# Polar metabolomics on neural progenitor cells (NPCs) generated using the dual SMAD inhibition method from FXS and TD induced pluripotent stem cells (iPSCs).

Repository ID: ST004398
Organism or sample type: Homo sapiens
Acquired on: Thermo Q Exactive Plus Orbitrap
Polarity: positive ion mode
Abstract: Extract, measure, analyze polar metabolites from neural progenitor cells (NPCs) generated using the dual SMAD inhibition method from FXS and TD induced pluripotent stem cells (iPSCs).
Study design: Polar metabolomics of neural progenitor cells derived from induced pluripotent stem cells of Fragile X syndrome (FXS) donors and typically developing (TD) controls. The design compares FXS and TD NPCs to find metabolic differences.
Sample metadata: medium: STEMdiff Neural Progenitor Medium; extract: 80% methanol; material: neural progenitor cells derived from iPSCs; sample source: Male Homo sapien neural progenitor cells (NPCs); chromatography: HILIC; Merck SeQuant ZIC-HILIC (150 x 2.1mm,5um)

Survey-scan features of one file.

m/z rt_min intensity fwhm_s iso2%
267.173 7.01 5.6e4 33 -
111.067 7.01 3.7e4 19 -
372.083 7.03 1.5e5 9 -
82.014 7.03 8.4e4 37 -
218.113 7.03 7.7e4 17 -
211.096 7.03 5.8e4 21 -
99.067 7.03 5.6e4 47 -
230.175 7.03 5.3e4 29 -
115.095 7.03 4.9e4 14 -
168.946 7.03 4.8e4 13 -
350.101 7.06 4.3e5 10 -
137.071 7.06 9.7e4 30 -
193.108 7.06 9.1e4 53 -
448.290 7.06 6.9e4 40 -
220.925 7.06 6.7e4 33 -
151.086 7.06 6.0e4 46 -
181.108 7.06 4.8e4 33 -
82.066 7.06 4.8e4 29 -
226.123 7.06 4.3e4 10 -
380.148 7.06 3.5e4 9 -
89.108 7.08 6.2e5 41 -
407.269 7.08 2.7e5 41 -
125.038 7.08 1.6e5 40 -
516.426 7.08 1.1e5 44 -
147.114 7.08 6.6e4 26 -
228.196 7.08 5.7e4 29 -
192.087 7.08 5.4e4 9 -
122.096 7.08 4.8e4 17 -
140.107 7.08 4.5e4 17 -
164.067 7.11 6.1e5 46 -
154.097 7.11 1.8e5 49 -
118.069 7.11 5.9e4 43 -
162.127 7.11 5.5e4 11 -
162.178 7.11 5.0e4 10 -
174.149 7.11 4.7e4 13 -
173.128 7.11 4.6e4 11 -
187.108 7.11 4.6e4 16 -
142.097 7.11 4.2e4 14 -
371.113 7.13 1.9e5 16 -
244.079 7.13 1.3e5 11 -
146.112 7.13 1.1e5 13 -
89.035 7.13 9.4e4 13 -
177.001 7.13 7.6e4 10 -
156.102 7.13 7.2e4 49 -
160.133 7.13 6.6e4 10 -
200.201 7.13 6.3e4 57 -
248.124 7.13 6.3e4 13 -
249.108 7.13 6.1e4 7 -
158.165 7.13 4.9e4 23 -
154.123 7.13 4.6e4 11 -
400.243 7.13 4.5e4 9 -
130.123 7.13 4.5e4 13 -
116.126 7.13 3.7e4 10 -
146.165 7.15 2.0e5 83 -
165.051 7.15 1.7e5 17 -
307.026 7.15 8.5e4 10 -
186.076 7.15 7.3e4 66 -
406.985 7.15 7.0e4 16 -
232.043 7.15 6.9e4 21 -
284.135 7.15 6.0e4 19 -
120.102 7.15 5.9e4 17 -
396.916 7.15 5.4e4 29 -
209.154 7.15 4.9e4 29 -
135.080 7.15 4.8e4 40 -
187.097 7.15 4.4e4 16 -
170.129 7.15 4.2e4 7 -
385.128 7.18 6.4e5 13 -
139.018 7.18 2.6e5 93 -
274.187 7.18 1.0e5 17 -
149.096 7.18 7.7e4 63 -
177.051 7.18 7.1e4 10 -
150.027 7.18 5.5e4 29 -
407.110 7.18 5.0e4 7 -
384.083 7.18 4.7e4 6 -
97.065 7.18 4.0e4 17 -
194.154 7.18 3.7e4 14 -
241.216 7.18 3.3e4 10 -
244.129 7.20 4.1e5 11 -
314.084 7.20 1.3e5 11 -
162.998 7.20 1.1e5 14 -
362.101 7.20 8.8e4 14 -
133.097 7.20 6.4e4 59 -
286.237 7.20 5.7e4 40 -
230.027 7.20 5.5e4 17 -
99.075 7.20 4.2e4 10 -
389.345 7.20 3.8e4 11 -
181.008 7.22 5.0e5 10 -
213.123 7.22 2.6e5 19 -
243.109 7.22 9.9e4 14 -
196.982 7.22 5.1e4 10 -
274.092 7.25 1.7e5 14 -
330.073 7.25 5.2e4 29 -
166.046 7.25 5.1e4 43 -
298.096 7.25 4.3e4 6 -
104.107 7.27 4.3e5 9 -
107.061 7.27 3.8e5 10 -
188.035 7.27 1.6e5 11 -
215.154 7.27 1.5e5 10 -
144.102 7.27 8.7e4 64 -
204.098 7.27 6.7e4 30 -
147.055 7.27 6.2e4 10 -
159.100 7.27 5.3e4 30 -
172.146 7.27 4.1e4 13 -
312.167 7.27 3.9e4 11 -
428.275 7.30 6.9e4 36 -
292.035 7.30 5.8e4 11 -
168.102 7.30 4.5e4 9 -
267.159 7.30 4.3e4 13 -
284.197 7.32 2.8e5 29 -
84.056 7.32 1.3e5 70 -
202.071 7.32 1.1e5 13 -
402.094 7.32 1.1e5 9 -
408.272 7.32 7.9e4 36 -
544.457 7.32 7.1e4 36 -
389.214 7.32 3.9e4 9 -
101.017 7.34 2.7e5 17 -
339.264 7.34 2.5e5 37 -
425.169 7.34 1.7e5 9 -
340.099 7.34 1.5e5 10 -
406.131 7.34 9.4e4 6 -
220.064 7.34 9.2e4 16 -
199.082 7.34 7.0e4 6 -
168.069 7.34 5.5e4 17 -
186.112 7.34 5.4e4 36 -
232.075 7.34 5.0e4 27 -
167.081 7.34 3.9e4 9 -
279.118 7.37 3.9e5 11 -
380.112 7.37 3.8e5 10 -
291.021 7.37 3.3e5 9 -
277.089 7.37 1.9e5 9 -
224.112 7.37 1.4e5 13 -
284.163 7.37 1.1e5 9 -
256.979 7.37 1.0e5 7 -
212.104 7.37 9.2e4 31 -
176.092 7.37 8.8e4 29 -
313.175 7.37 5.5e4 51 -
253.103 7.37 5.1e4 9 -
203.102 7.39 3.7e5 11 -
143.045 7.39 3.0e5 9 -
300.165 7.39 2.9e5 7 -
117.066 7.39 2.7e5 11 -
98.985 7.39 2.5e5 11 -
127.050 7.39 2.2e5 10 -
292.115 7.39 1.9e5 9 -
97.040 7.39 1.8e5 30 -
263.073 7.39 1.8e5 11 -
325.035 7.39 1.4e5 10 -
147.076 7.39 1.3e5 17 -
235.092 7.39 1.1e5 20 -
391.284 7.39 1.0e5 54 -
140.011 7.39 9.5e4 9 -
155.118 7.39 7.7e4 53 -
429.207 7.39 6.8e4 7 -
170.081 7.39 4.2e4 9 -
115.050 7.39 3.8e4 13 -
332.117 7.42 5.2e5 7 -
309.042 7.42 3.3e5 9 -
173.021 7.42 2.2e5 11 -
331.121 7.42 1.3e5 7 -
384.149 7.42 1.3e5 10 -
410.095 7.42 1.0e5 7 -
222.097 7.42 8.9e4 23 -
255.107 7.42 8.6e4 6 -
308.045 7.42 8.5e4 6 -
227.102 7.42 7.3e4 17 -
164.995 7.42 7.1e4 9 -
241.032 7.42 7.1e4 9 -
272.134 7.42 6.5e4 6 -
297.242 7.42 3.6e4 11 -
80.948 7.44 4.9e5 31 -
303.090 7.44 3.3e5 10 -
168.077 7.44 2.7e5 10 -
258.044 7.44 1.7e5 6 -
382.063 7.44 1.6e5 10 -
213.016 7.44 1.5e5 9 -
190.034 7.44 1.3e5 29 -
289.049 7.44 1.3e5 14 -
213.094 7.44 1.1e5 31 -
226.109 7.44 1.0e5 11 -
96.922 7.44 1.0e5 31 -
408.060 7.44 9.6e4 9 -
209.083 7.44 9.5e4 10 -
126.895 7.44 9.5e4 10 -
208.045 7.44 9.0e4 29 -
332.075 7.44 8.2e4 9 -
241.101 7.44 8.2e4 20 -
351.031 7.44 7.6e4 6 -
124.897 7.44 7.4e4 13 -
245.113 7.44 6.5e4 14 -
270.119 7.44 6.5e4 10 -
215.897 7.44 6.3e4 10 -
374.155 7.44 6.1e4 6 -
329.016 7.44 6.1e4 6 -
179.126 7.44 4.9e4 17 -
198.112 7.44 4.7e4 33 -
165.076 7.46 2.9e5 16 -
267.137 7.46 2.9e5 11 -
111.044 7.46 2.4e5 19 -
286.063 7.46 2.2e5 10 -
251.039 7.46 2.1e5 11 -
82.945 7.46 1.8e5 31 -
330.129 7.46 1.4e5 11 -
142.948 7.46 1.2e5 53 -
231.097 7.46 1.0e5 23 -
233.028 7.46 9.7e4 9 -
164.930 7.46 8.7e4 9 -
223.119 7.46 8.1e4 60 -
400.244 7.46 5.2e4 14 -
330.082 7.46 5.0e4 7 -
182.048 7.46 4.4e4 6 -
146.027 7.46 4.3e4 14 -
147.065 7.49 1.9e5 16 -
83.050 7.49 1.9e5 16 -
391.960 7.49 1.8e5 14 -
262.128 7.49 1.6e5 11 -
264.107 7.49 7.7e4 11 -
251.069 7.49 7.5e4 21 -
286.149 7.49 7.5e4 14 -
195.138 7.49 3.7e4 14 -
236.150 7.51 2.9e5 13 -
203.007 7.51 5.1e4 10 -
230.186 7.53 4.4e5 9 -
158.981 7.53 8.6e4 26 -
192.087 7.53 8.6e4 13 -
188.092 7.53 8.3e4 47 -
178.035 7.53 8.1e4 63 -
309.094 7.53 8.0e4 26 -
350.101 7.53 7.4e4 10 -
260.087 7.53 6.8e4 6 -
200.113 7.53 6.1e4 10 -
163.071 7.53 4.3e4 10 -
174.087 7.56 5.3e5 13 -
219.097 7.56 5.0e5 11 -
129.055 7.56 4.2e5 16 -
313.983 7.56 3.0e5 13 -
275.135 7.56 2.3e5 24 -
241.129 7.58 4.0e5 9 -
99.044 7.58 1.1e5 21 -
81.034 7.58 1.0e5 17 -
312.986 7.58 7.1e4 13 -
362.091 7.58 6.9e4 14 -
176.961 7.58 6.0e4 16 -
223.081 7.61 3.9e5 20 -
240.108 7.61 2.1e5 27 -
592.801 7.61 1.6e5 23 -
214.099 7.61 1.4e5 31 -
152.983 7.61 9.2e4 23 -
230.113 7.61 7.9e4 14 -
139.039 7.61 5.7e4 10 -
246.097 7.61 5.3e4 11 -
383.217 7.61 5.2e4 29 -
269.976 7.61 5.0e4 7 -
121.029 7.61 4.3e4 6 -
187.097 7.61 4.2e4 11 -
252.107 7.63 6.4e5 11 -
282.118 7.63 5.3e5 16 -
114.055 7.63 4.4e5 17 -
96.045 7.63 2.3e5 16 -
401.158 7.63 1.7e5 20 -
160.060 7.63 1.6e5 14 -
344.041 7.63 1.4e5 14 -
156.065 7.63 6.6e4 11 -
656.068 7.63 6.5e4 7 -
151.039 7.63 6.1e4 10 -
267.159 7.63 5.8e4 17 -
233.113 7.63 5.7e4 11 -
201.160 7.63 5.6e4 9 -
284.294 7.63 4.4e4 11 -
346.124 7.65 4.3e5 13 -
442.059 7.65 3.2e5 13 -
605.062 7.65 1.2e5 10 -
658.066 7.65 1.2e5 11 -
662.060 7.65 9.2e4 10 -
200.007 7.65 7.1e4 24 -
609.056 7.65 6.9e4 10 -
550.062 7.65 6.4e4 7 -
179.040 7.68 6.5e5 11 -
285.046 7.68 6.4e5 13 -
448.050 7.68 6.4e5 13 -
177.043 7.68 6.4e5 13 -
342.044 7.68 5.9e5 13 -
497.059 7.68 5.8e5 13 -
501.053 7.68 5.6e5 13 -
393.050 7.68 5.0e5 11 -
391.053 7.68 4.9e5 11 -
283.049 7.68 4.2e5 11 -
287.044 7.68 4.1e5 13 -
450.047 7.68 2.9e5 11 -
503.051 7.68 2.8e5 13 -
707.075 7.68 2.4e5 13 -
395.047 7.68 2.1e5 13 -
181.037 7.68 2.1e5 11 -
495.062 7.68 2.0e5 13 -
721.054 7.68 1.2e5 13 -
79.229 7.68 1.1e5 11 -
607.059 7.68 1.0e5 11 -
660.063 7.68 1.0e5 13 -
554.056 7.68 9.0e4 14 -
339.047 7.68 8.9e4 6 -
505.047 7.68 8.6e4 11 -
79.451 7.68 8.2e4 10 -
79.007 7.68 8.1e4 10 -
553.058 7.68 7.9e4 11 -
452.044 7.68 7.5e4 9 -
603.065 7.68 5.5e4 9 -
389.056 7.70 2.0e5 11 -
194.010 7.70 1.8e5 24 -
289.041 7.70 1.6e5 13 -
552.059 7.70 9.9e4 13 -
360.140 7.70 8.0e4 20 -
397.044 7.70 6.8e4 10 -
78.785 7.70 4.1e4 7 -
301.074 7.73 6.1e5 7 -
292.102 7.73 5.8e5 9 -
97.029 7.73 4.9e5 16 -
380.047 7.73 3.1e5 7 -
85.029 7.73 2.5e5 14 -
187.060 7.73 2.3e5 17 -
156.984 7.73 2.3e5 26 -
169.049 7.73 2.2e5 19 -
196.007 7.73 1.4e5 24 -
379.051 7.73 9.2e4 6 -
115.958 7.73 7.4e4 19 -
109.065 7.73 5.5e4 6 -
162.076 7.75 5.6e5 11 -
180.086 7.75 4.8e5 7 -
192.050 7.75 3.7e5 7 -
250.086 7.75 3.5e5 10 -
191.102 7.75 3.4e5 10 -
174.040 7.75 2.7e5 21 -
258.118 7.75 2.6e5 19 -
198.010 7.75 2.1e5 26 -
386.146 7.75 1.9e5 9 -
145.049 7.75 1.5e5 7 -
127.039 7.75 1.5e5 13 -
148.060 7.75 1.1e5 17 -
193.134 7.75 1.1e5 37 -
295.095 7.75 1.1e5 10 -
398.058 7.75 8.2e4 9 -
109.029 7.75 6.7e4 11 -
305.069 7.77 3.5e5 7 -
592.299 7.77 3.0e5 31 -
148.097 7.77 2.9e5 7 -
98.060 7.77 2.7e5 10 -
330.139 7.77 2.1e5 6 -
384.089 7.77 1.7e5 7 -
100.040 7.77 1.4e5 73 -
221.988 7.77 1.3e5 7 -
232.169 7.77 9.2e4 16 -
202.108 7.77 8.4e4 7 -
112.076 7.77 7.7e4 60 -
234.185 7.77 7.6e4 7 -
205.068 7.80 6.4e5 6 -
391.101 7.80 6.3e5 7 -
73.077 7.80 4.9e5 6 -
146.081 7.80 3.8e5 84 -
328.113 7.80 3.7e5 8 -
349.117 7.80 2.8e5 19 -
232.042 7.80 2.7e5 11 -
401.213 7.80 2.7e5 8 -
332.095 7.80 2.5e5 6 -
306.029 7.80 2.3e5 10 -
180.003 7.80 2.1e5 7 -
112.087 7.80 2.1e5 6 -
212.064 7.80 2.0e5 6 -
308.114 7.80 1.1e5 6 -
108.045 7.80 8.9e4 13 -
233.035 7.82 6.2e5 8 -
89.108 7.82 5.8e5 23 -
214.067 7.82 4.4e5 7 -
111.056 7.82 3.7e5 378 -
193.122 7.82 2.9e5 118 -
195.088 7.82 2.4e5 134 -
375.198 7.82 2.2e5 6 -
199.108 7.82 1.7e5 18 -
351.068 7.82 1.6e5 7 -
182.033 7.82 1.6e5 37 -
183.101 7.82 1.6e5 77 -
132.029 7.84 6.4e5 17 -
132.056 7.84 6.1e5 13 -
250.051 7.84 4.3e5 21 -
380.151 7.84 3.6e5 7 -
203.223 7.84 3.1e5 21 -
314.138 7.84 3.0e5 6 -
161.092 7.84 2.8e5 8 -
198.043 7.84 2.8e5 8 -
121.063 7.84 2.7e5 7 -
72.055 7.84 1.7e5 11 -
110.060 7.84 1.2e5 8 -
241.029 7.87 4.3e5 7 -
233.063 7.87 4.1e5 13 -
123.067 7.87 2.2e5 8 -
154.059 7.89 5.1e5 11 -
343.164 7.89 4.8e5 14 -
115.050 7.89 3.7e5 11 -
139.018 7.89 3.0e5 20 -
132.446 7.89 3.0e5 13 -
326.149 7.89 2.2e5 6 -
399.137 7.89 2.1e5 7 -
220.118 7.89 2.0e5 34 -
